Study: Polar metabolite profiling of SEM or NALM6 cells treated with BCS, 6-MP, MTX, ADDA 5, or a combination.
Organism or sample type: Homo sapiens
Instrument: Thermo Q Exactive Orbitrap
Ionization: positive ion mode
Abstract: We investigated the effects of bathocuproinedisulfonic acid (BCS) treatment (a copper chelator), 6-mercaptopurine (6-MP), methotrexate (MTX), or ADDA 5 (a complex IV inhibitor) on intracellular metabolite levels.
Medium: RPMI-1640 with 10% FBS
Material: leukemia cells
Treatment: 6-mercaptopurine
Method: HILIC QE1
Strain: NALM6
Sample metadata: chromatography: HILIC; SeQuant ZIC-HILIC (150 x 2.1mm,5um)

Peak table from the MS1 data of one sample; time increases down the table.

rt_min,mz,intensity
5.73,374.362,8.5e4
5.73,286.139,7.2e4
5.76,77.091,7.6e5
5.76,72.081,3.8e5
5.79,151.050,7.3e4
5.81,345.215,1.3e5
5.81,305.141,1.2e5
5.81,316.042,1.0e5
5.81,201.050,1.0e5
5.81,124.073,7.9e4
5.84,199.039,6.5e4
5.87,240.109,3.8e5
5.87,182.044,3.7e5
5.87,299.085,2.3e5
5.87,124.125,2.2e5
5.87,503.230,1.7e5
5.87,134.081,1.4e5
5.87,174.127,1.1e5
5.87,150.026,9.2e4
5.87,169.097,8.8e4
5.87,313.117,8.3e4
5.87,147.055,7.7e4
5.87,224.039,7.0e4
5.89,518.256,8.0e5
5.89,393.150,6.1e5
5.89,397.145,5.2e5
5.89,438.220,4.1e5
5.89,444.379,3.9e5
5.89,386.162,2.9e5
5.89,408.971,2.7e5
5.89,722.509,2.6e5
5.89,410.373,2.1e5
5.89,396.161,9.1e4
5.89,485.219,9.1e4
5.89,441.946,8.5e4
5.89,136.112,8.0e4
5.89,157.133,7.4e4
5.92,336.139,2.9e5
5.92,804.942,1.8e5
5.92,176.139,1.6e5
5.92,309.226,7.9e4
5.92,456.916,7.2e4
5.92,213.159,7.0e4
5.95,435.219,4.7e5
5.95,174.997,7.6e4
5.98,181.028,5.1e5
5.98,197.000,5.0e5
5.98,228.086,3.3e5
5.98,199.001,3.3e5
5.98,370.167,3.1e5
5.98,242.124,2.1e5
5.98,320.078,1.7e5
5.98,200.996,1.3e5
5.98,173.164,1.1e5
5.98,146.117,9.7e4
5.98,148.087,6.1e4
6.00,136.021,1.8e5
6.03,99.074,5.4e5
6.03,124.080,5.3e5
6.03,172.024,2.1e5
6.03,124.096,1.8e5
6.06,415.097,8.1e5
6.06,391.134,7.4e5
6.06,325.064,6.5e5
6.06,343.113,6.4e5
6.06,120.061,6.4e5
6.06,328.077,6.1e5
6.06,156.065,6.0e5
6.06,386.119,5.9e5
6.06,341.097,5.7e5
6.06,340.113,5.6e5
6.06,228.050,5.5e5
6.06,317.097,5.5e5
6.06,120.061,5.3e5
6.06,298.053,5.3e5
6.06,371.108,5.2e5
6.06,167.038,5.1e5
6.06,242.113,4.8e5
6.06,403.097,4.7e5
6.06,424.080,4.3e5
6.06,385.087,4.3e5
6.06,241.081,4.2e5
6.06,380.090,4.0e5
6.06,476.036,3.9e5
6.06,419.129,3.9e5
6.06,357.092,3.9e5
6.06,438.059,3.8e5
6.06,297.107,3.8e5
6.06,261.144,3.7e5
6.06,367.059,3.7e5
6.06,329.097,3.6e5
6.06,772.067,3.6e5
6.06,301.102,3.6e5
6.06,315.118,3.5e5
6.06,605.063,3.5e5
6.06,186.039,3.4e5
6.06,395.129,3.4e5
6.06,389.118,3.4e5
6.06,375.103,3.2e5
6.06,269.112,3.1e5
6.06,573.114,3.1e5
6.06,255.061,3.1e5
6.06,399.102,3.0e5
6.06,396.085,3.0e5
6.06,423.049,3.0e5
6.06,404.129,2.9e5
6.06,187.107,2.7e5
6.06,258.108,2.6e5
6.06,316.113,2.6e5
6.06,388.134,2.6e5
6.06,120.059,2.5e5
6.06,289.055,2.4e5
6.06,332.097,2.4e5
6.06,244.093,2.4e5
6.06,143.045,2.3e5
6.06,313.066,2.3e5
6.06,335.108,2.2e5
6.06,396.113,2.2e5
6.06,373.124,2.2e5
6.06,345.092,2.1e5
6.06,274.079,2.1e5
6.06,206.066,2.1e5
6.06,400.080,2.0e5
6.06,325.103,2.0e5
6.06,245.113,1.8e5
6.06,451.101,1.7e5
6.06,401.082,1.6e5
6.06,292.113,1.5e5
6.08,233.065,7.9e5
6.08,85.028,6.8e5
6.08,169.060,5.5e5
6.08,124.093,5.0e5
6.08,75.075,4.4e5
6.08,438.124,4.3e5
6.08,121.081,4.2e5
6.08,124.123,3.7e5
6.08,425.140,3.4e5
6.08,279.058,3.4e5
6.08,177.065,3.1e5
6.08,539.006,3.0e5
6.08,297.069,2.9e5
6.08,121.062,2.9e5
6.08,121.039,2.8e5
6.08,193.060,2.7e5
6.08,512.096,2.6e5
6.08,334.112,2.5e5
6.08,269.076,2.4e5
6.08,527.095,2.3e5
6.08,151.050,2.0e5
6.08,217.118,1.9e5
6.08,138.076,1.9e5
6.08,179.063,1.8e5
6.08,378.102,1.8e5
6.08,182.092,1.4e5
6.08,310.066,1.4e5
6.08,158.092,1.1e5
6.11,316.066,6.6e5
6.11,215.055,6.1e5
6.11,120.070,6.0e5
6.11,116.075,5.5e5
6.11,116.074,4.1e5
6.11,640.035,4.1e5
6.11,228.061,4.0e5
6.11,302.098,3.8e5
6.11,165.065,3.3e5
6.11,414.096,3.0e5
6.11,215.102,2.8e5
6.11,218.085,2.6e5
6.11,117.067,2.4e5
6.11,118.050,2.4e5
6.11,409.085,2.2e5
6.11,286.055,2.2e5
6.11,197.092,2.1e5
6.11,179.081,2.0e5
6.11,120.030,1.6e5
6.11,242.077,1.3e5
6.11,346.087,1.3e5
6.14,146.081,3.8e5
6.14,116.076,1.6e5
6.19,201.050,5.8e5
6.19,690.014,4.1e5
6.19,120.069,3.5e5
6.19,283.092,1.8e5
6.19,157.097,1.7e5
6.19,151.086,1.6e5
6.22,230.085,8.1e5
6.22,211.071,7.6e5
6.22,319.065,6.2e5
6.22,379.107,5.0e5
6.22,109.039,5.0e5
6.22,433.107,3.8e5
6.22,229.154,3.0e5
6.22,181.060,2.6e5
6.22,140.053,2.6e5
6.22,113.034,2.5e5
6.22,272.076,2.4e5
6.22,137.034,2.1e5
6.22,390.102,2.1e5
6.22,302.087,2.0e5
6.22,344.097,2.0e5
